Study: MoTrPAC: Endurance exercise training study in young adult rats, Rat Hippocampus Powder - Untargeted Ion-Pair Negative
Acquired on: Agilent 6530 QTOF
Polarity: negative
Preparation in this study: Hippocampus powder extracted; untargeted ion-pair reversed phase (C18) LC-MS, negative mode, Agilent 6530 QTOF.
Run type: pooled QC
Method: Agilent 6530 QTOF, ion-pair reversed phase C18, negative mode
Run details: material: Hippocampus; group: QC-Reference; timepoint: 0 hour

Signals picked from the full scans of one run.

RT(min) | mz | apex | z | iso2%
9.74 | 132.923 | 9.6e2 | - | -
9.76 | 137.037 | 2.7e3 | - | -
9.76 | 59.015 | 2.2e3 | - | -
9.76 | 369.275 | 1.6e3 | 1 | -
9.78 | 119.035 | 7.4e2 | - | -
9.79 | 620.021 | 1.9e3 | 1 | -
9.81 | 96.960 | 2.6e3 | - | -
9.81 | 959.983 | 1.6e3 | 1 | -
9.81 | 827.045 | 1.6e3 | 1 | -
9.81 | 777.410 | 9.0e2 | - | -
9.83 | 764.051 | 2.6e3 | - | -
9.83 | 884.001 | 1.4e3 | 1 | -
9.83 | 1079.932 | 1.0e3 | - | -
9.83 | 849.025 | 9.1e2 | - | -
9.83 | 882.033 | 8.2e2 | - | -
9.83 | 1003.953 | 8.1e2 | - | -
9.84 | 904.017 | 8.7e2 | - | -
9.86 | 806.050 | 1.5e3 | - | -
9.86 | 762.085 | 1.2e3 | - | -
9.88 | 1091.149 | 1.1e3 | - | -
9.88 | 771.076 | 1.0e3 | - | -
9.89 | 545.972 | 1.5e3 | - | -
9.89 | 1113.129 | 1.5e3 | - | -
9.89 | 523.990 | 1.2e3 | - | -
9.89 | 999.112 | 8.6e2 | - | -
9.89 | 567.952 | 8.0e2 | - | -
9.91 | 532.983 | 2.2e3 | 1 | -
9.91 | 994.983 | 1.3e3 | - | -
9.91 | 530.007 | 9.6e2 | - | -
9.91 | 614.983 | 8.3e2 | - | -
9.91 | 1135.109 | 7.3e2 | 1 | -
9.93 | 897.015 | 2.8e3 | 1 | -
9.93 | 448.004 | 2.7e3 | - | -
9.93 | 918.997 | 2.4e3 | 1 | -
9.93 | 617.958 | 1.6e3 | - | -
9.93 | 1003.974 | 1.1e3 | - | -
9.93 | 973.001 | 1.0e3 | - | -
9.93 | 702.937 | 9.9e2 | - | -
9.94 | 787.913 | 8.5e2 | - | -
9.96 | 876.039 | 8.9e2 | - | -
10.03 | 115.922 | 8.3e2 | - | -
10.04 | 1062.021 | 1.9e3 | - | -
10.04 | 674.084 | 1.2e3 | 1 | -
10.08 | 684.140 | 1.8e3 | 1 | -
10.09 | 916.212 | 1.4e3 | 1 | -
10.09 | 938.195 | 9.9e2 | - | -
10.13 | 868.436 | 7.3e2 | - | -
10.18 | 387.025 | 7.6e2 | - | -
10.21 | 469.028 | 8.1e2 | - | -
10.26 | 463.012 | 7.8e2 | - | -
10.32 | 231.943 | 1.1e3 | - | -
10.39 | 443.251 | 1.1e3 | - | -
10.39 | 587.004 | 7.2e2 | - | -
10.44 | 464.099 | 1.9e3 | - | -
10.46 | 486.079 | 1.1e3 | - | -
10.52 | 503.123 | 9.7e2 | - | -
10.52 | 530.039 | 9.5e2 | - | -
10.52 | 527.227 | 8.9e2 | - | -
10.54 | 880.240 | 2.4e3 | 1 | -
10.54 | 1166.360 | 2.4e3 | 1 | -
10.54 | 1053.168 | 2.2e3 | 1 | -
10.54 | 1163.382 | 1.6e3 | 1 | 45
10.54 | 959.266 | 1.5e3 | - | -
10.54 | 939.980 | 1.2e3 | - | -
10.54 | 820.216 | 1.1e3 | - | -
10.54 | 585.130 | 1.1e3 | - | -
10.54 | 755.149 | 1.1e3 | - | -
10.54 | 735.239 | 9.7e2 | - | -
10.56 | 770.023 | 2.7e3 | - | -
10.56 | 512.116 | 2.4e3 | 1 | -
10.56 | 968.190 | 2.4e3 | 1 | 28
10.56 | 673.148 | 1.6e3 | - | -
10.56 | 597.093 | 1.4e3 | 1 | -
10.56 | 594.119 | 1.4e3 | 1 | -
10.56 | 1138.146 | 1.2e3 | 1 | -
10.56 | 682.070 | 1.1e3 | - | -
10.56 | 962.243 | 1.0e3 | - | -
10.56 | 965.216 | 8.6e2 | - | -
10.56 | 475.195 | 8.1e2 | - | -
10.57 | 855.002 | 1.8e3 | 1 | -
10.57 | 758.122 | 8.3e2 | - | -
10.57 | 868.061 | 7.8e2 | - | -
10.59 | 676.121 | 1.3e3 | 1 | -
10.59 | 679.094 | 1.3e3 | - | -
10.59 | 656.832 | 1.2e3 | - | -
10.61 | 486.876 | 1.1e3 | - | -
10.61 | 1024.954 | 8.5e2 | - | -
10.61 | 962.898 | 8.0e2 | - | -
10.61 | 771.026 | 8.0e2 | 1 | -
10.62 | 601.010 | 2.4e3 | - | -
10.62 | 622.992 | 1.8e3 | - | -
10.62 | 826.788 | 1.5e3 | - | -
10.62 | 685.988 | 1.0e3 | - | -
10.62 | 1132.855 | 8.3e2 | - | -
10.62 | 991.116 | 7.9e2 | - | -
10.64 | 707.969 | 1.4e3 | - | -
10.64 | 792.946 | 1.1e3 | - | -
10.64 | 1166.696 | 1.0e3 | - | -
10.64 | 750.119 | 1.0e3 | - | -
10.64 | 877.923 | 9.5e2 | - | -
